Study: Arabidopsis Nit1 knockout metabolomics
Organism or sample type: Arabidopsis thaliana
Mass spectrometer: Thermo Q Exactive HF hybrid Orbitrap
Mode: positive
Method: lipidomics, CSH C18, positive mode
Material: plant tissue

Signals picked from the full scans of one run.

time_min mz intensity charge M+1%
9.34 707.6544 2.0e6 - -
9.34 163.1331 1.8e6 - -
9.35 214.1021 1.5e6 - -
9.37 129.1024 5.2e5 - -
9.38 706.6511 4.3e6 - -
9.38 880.7196 1.8e6 1 66
9.38 711.6063 8.1e5 1 47
9.38 885.6746 8.0e5 1 55
9.38 916.7978 6.4e5 1 71
9.38 708.6581 6.2e5 - -
9.38 863.6928 5.4e5 1 74
9.38 279.1455 4.6e5 - -
9.38 656.5988 4.2e5 - -
9.38 920.7724 1.6e6 1 58
9.39 925.7274 7.4e5 1 71
9.39 994.8601 6.4e5 - -
9.41 942.8135 7.6e5 1 79
9.41 947.7691 7.5e5 - -
9.41 999.8156 6.3e5 1 84
9.41 130.1614 4.5e5 - -
9.44 644.5988 8.8e5 1 52
9.45 214.0994 1.5e6 - -
9.49 160.0759 4.3e6 1 10
9.49 413.2668 3.7e6 1 30
9.49 131.1626 2.4e6 - -
9.49 216.9231 6.5e5 - -
9.49 999.8153 5.9e5 1 84
9.49 1188.3201 5.0e5 1 113
9.50 324.2174 1.3e6 1 16
9.50 317.1153 6.2e5 - -
9.50 858.7126 4.9e5 1 57
9.50 323.1970 4.8e5 - -
9.53 994.8602 6.4e5 1 62
9.55 687.6817 2.9e6 1 62
9.55 727.6743 2.9e6 1 56
9.55 704.7082 1.2e6 1 53
9.55 1069.3518 2.4e6 1 90
9.55 896.7891 1.2e6 1 55
9.55 532.5462 6.3e5 1 43
9.55 167.0342 4.9e5 - -
